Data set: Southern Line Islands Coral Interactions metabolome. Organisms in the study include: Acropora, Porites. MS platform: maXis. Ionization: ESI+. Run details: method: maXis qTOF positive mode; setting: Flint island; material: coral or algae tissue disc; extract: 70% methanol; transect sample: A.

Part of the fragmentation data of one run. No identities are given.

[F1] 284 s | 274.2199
54.0138 0.234 / 93.0068 0.314 / 107.0846 0.263 / 112.0088 0.234 / 118.0687 0.292 /
119.9620 0.292 / 134.0954 0.234 / 150.0098 0.206 / 156.9291 0.223 / 159.1142 0.234 /
162.9042 0.240 / 163.0614 0.217 / 163.1402 0.263 / 164.9245 0.246 / 167.9776 0.251 /
170.8895 0.257 / 172.1093 0.217 / 173.1296 0.280 / 176.1408 1.000 / 180.0744 0.269 /
185.1007 0.257 / 186.0035 0.251 / 187.1398 0.251 / 198.9289 0.451 / 198.9544 0.229 /
204.1794 0.229 / 205.1731 0.206 / 211.1486 0.211 / 216.9376 0.343 / 222.1391 0.349 /
224.9332 0.211 / 225.1243 0.217 / 235.9420 0.223 / 243.9265 0.269 / 254.1915 0.617 /
271.1720 0.234

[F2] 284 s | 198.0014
86.9475 0.221 / 96.9382 0.322 / 106.9899 0.271 / 116.0660 0.293 / 116.9748 0.329 /
118.9635 0.229 / 120.9297 0.121 / 120.9537 0.207 / 138.9521 1.000 / 139.0330 0.050 /
140.1052 0.229 / 140.9640 0.207 / 141.0727 0.350 / 148.8941 0.257 / 156.9658 0.357 /
156.9748 0.543 / 158.9676 0.443 / 171.1003 0.257 / 172.0754 0.300 / 174.8882 0.243 /
174.9743 0.971 / 175.9716 0.350 / 176.8572 0.136 / 176.9710 0.214

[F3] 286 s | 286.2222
104.0784 0.191 / 109.1062 0.175 / 113.9954 0.186 / 114.0911 0.201 / 117.0221 0.170 /
122.0727 0.222 / 139.9592 0.175 / 150.0945 0.866 / 156.0676 0.134 / 168.9256 0.165 /
171.1365 0.217 / 176.9128 0.186 / 184.1132 1.000 / 185.1207 0.438 / 186.1012 0.263 /
186.1195 0.180 / 187.0905 0.175 / 197.0475 0.217 / 198.1246 0.186 / 198.9295 0.320 /
208.0999 0.330 / 213.0994 0.139 / 213.1779 0.232 / 215.1089 0.237 / 222.9169 0.186 /
224.1370 0.180 / 227.8861 0.304 / 228.1175 0.217 / 240.1736 0.155 / 241.1771 0.242 /
243.9327 0.546 / 257.9265 0.283 / 266.1969 0.211 / 268.1963 0.165 / 269.1667 0.263 /
284.1887 0.237

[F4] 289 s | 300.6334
113.0625 0.330 / 135.1162 0.368 / 150.0063 0.226 / 151.1003 0.217 / 164.9196 0.377 /
183.1672 0.302 / 186.9223 0.500 / 191.0978 0.425 / 194.9121 0.311 / 211.0679 0.274 /
212.0985 0.321 / 214.9866 0.264 / 216.1028 0.415 / 216.9345 0.321 / 222.9440 0.330 /
223.1461 0.340 / 224.8977 0.557 / 240.8592 0.198 / 242.1932 1.000 / 242.9549 0.632 /
243.1162 0.358 / 249.1644 0.264 / 251.0404 0.415 / 252.8347 0.208 / 256.1527 0.302 /
257.1379 0.368 / 258.9411 0.340 / 261.0753 0.274 / 267.0878 0.217 / 267.9179 0.434 /
279.0422 0.387 / 282.9121 0.189 / 298.1875 0.340 / 298.2115 0.160 / 298.9854 0.151 /
299.0925 0.396

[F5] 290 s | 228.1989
96.9422 0.454 / 97.8536 0.546 / 116.9727 0.340 / 117.9672 0.402 / 118.9702 0.268 /
120.9604 0.381 / 128.9509 0.351 / 140.9831 0.392 / 144.9309 0.361 / 148.9477 0.412 /
152.9506 0.371 / 156.9739 0.433 / 156.9823 0.361 / 156.9900 0.557 / 166.9578 0.433 /
170.9756 0.381 / 173.8844 0.330 / 174.9868 1.000 / 175.9850 0.505 / 182.0591 0.577 /
184.1139 0.412 / 184.9736 0.433 / 185.1198 0.392 / 188.9113 0.278 / 190.9520 0.320 /
197.0980 0.227 / 202.9840 0.392

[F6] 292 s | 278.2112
106.0696 0.320 / 107.0888 0.224 / 116.9275 0.320 / 122.0617 0.336 / 126.9696 0.344 /
134.9449 0.208 / 136.9266 0.272 / 149.0302 0.280 / 152.9505 0.264 / 169.0576 0.296 /
173.9262 0.280 / 180.9167 0.240 / 183.9355 0.472 / 192.8981 0.312 / 194.1389 0.328 /
194.9106 0.232 / 195.9985 0.216 / 196.9079 0.368 / 197.1370 0.248 / 198.9300 0.408 /
210.9665 0.416 / 216.9431 0.288 / 217.9028 0.464 / 217.9674 0.048 / 219.0589 0.240 /
220.1030 0.272 / 234.9536 1.000 / 252.9592 0.600 / 261.9344 0.376 / 267.1298 0.184

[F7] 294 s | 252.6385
94.9071 0.267 / 107.0887 0.456 / 120.0842 0.589 / 146.0086 0.378 / 146.9697 0.467 /
149.0983 0.600 / 156.9815 0.611 / 163.1530 0.567 / 165.9229 0.444 / 167.9622 0.411 /
169.0033 0.478 / 170.9598 0.500 / 174.9462 0.400 / 175.0304 0.411 / 175.9294 0.478 /
182.1449 0.322 / 191.9350 0.544 / 193.1225 0.344 / 196.9415 0.467 / 198.9323 0.556 /
198.9548 0.300 / 202.1312 0.500 / 211.1516 0.355 / 212.0201 0.300 / 212.1476 0.422 /
212.9165 0.400 / 215.0302 0.322 / 216.9416 1.000 / 217.9498 0.544 / 225.1811 0.500 /
228.9389 0.389 / 234.9362 0.433 / 235.9360 0.344 / 236.9827 0.678

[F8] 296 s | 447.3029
109.0980 0.611 / 151.0146 0.963 / 152.1050 0.500 / 201.1280 0.667 / 202.9244 0.926 /
210.1117 0.685 / 213.1606 0.630 / 223.1467 0.741 / 227.1487 0.648 / 236.9245 0.556 /
237.1636 0.500 / 243.1750 0.778 / 254.9403 0.463 / 255.1660 0.611 / 299.1400 0.722 /
303.1672 0.463 / 304.8920 0.815 / 308.8492 0.537 / 316.1780 0.889 / 323.8792 0.741 /
325.1089 0.685 / 329.8957 0.945 / 336.8803 0.963 / 337.2530 0.759 / 338.0832 0.593 /
338.2442 0.611 / 361.3157 1.000 / 367.7071 0.945 / 373.0427 0.648 / 379.3349 0.815 /
379.3698 0.574 / 411.7710 0.685 / 412.2720 0.648 / 431.1412 0.574 / 431.2280 0.741 /
444.3201 0.500

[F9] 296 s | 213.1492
100.9890 0.824 / 111.0944 0.667 / 128.0732 0.980 / 129.9041 0.569 / 130.0607 0.353 /
130.9064 0.706 / 141.0563 1.000 / 146.0279 0.863 / 152.9727 0.627 / 154.1071 0.549 /
160.9690 0.706 / 170.1007 0.824 / 171.0588 0.412 / 171.1035 0.588 / 174.9725 0.706 /
199.1149 0.647

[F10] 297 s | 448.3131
105.0717 0.391 / 119.0874 0.424 / 147.1243 0.380 / 158.0932 0.380 / 161.1130 0.522 /
172.1225 0.435 / 173.1293 0.424 / 183.1187 0.511 / 189.1301 0.424 / 190.9904 0.467 /
198.1024 0.467 / 209.1320 1.000 / 227.0938 0.424 / 227.1364 0.380 / 227.1748 0.576 /
232.0271 0.511 / 242.1953 0.511 / 263.1341 0.533 / 289.9858 0.500 / 298.8785 0.435 /
307.9196 0.391 / 313.7938 0.467 / 315.3717 0.500 / 337.2574 0.435 / 338.2571 0.663 /
345.0759 0.500 / 345.6825 0.413 / 348.1365 0.435 / 362.4441 0.445 / 364.8352 0.576 /
365.0177 0.402 / 372.1361 0.413 / 374.8479 0.467 / 382.3685 0.435 / 383.0148 0.413 /
425.2437 0.424

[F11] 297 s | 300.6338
109.1084 0.524 / 112.0089 0.452 / 139.0730 0.524 / 147.1194 0.417 / 150.0891 0.488 /
151.0685 0.393 / 152.9555 0.512 / 160.0285 0.536 / 172.0964 0.476 / 174.0497 0.476 /
174.1390 0.393 / 182.9759 0.381 / 185.1090 0.440 / 196.0962 0.631 / 205.1390 0.405 /
206.9675 0.536 / 216.0325 0.583 / 226.1350 0.667 / 226.1619 0.381 / 232.0695 0.464 /
236.9307 0.381 / 241.1618 0.571 / 243.1223 0.655 / 244.1300 1.000 / 253.1417 0.512 /
257.2463 0.488 / 259.9027 0.524 / 269.1180 0.560 / 269.9218 0.595 / 274.1103 0.560

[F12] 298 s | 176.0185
98.9989 0.621 / 116.0618 0.500 / 116.9383 0.621 / 134.9473 0.651 / 138.9520 0.712 /
140.1100 0.545 / 140.9547 0.621 / 140.9783 0.773 / 148.0188 0.561 / 156.9675 1.000 /
158.9686 0.834 / 160.0965 0.727 / 170.9625 0.470 / 171.0822 0.651 / 171.9659 0.818
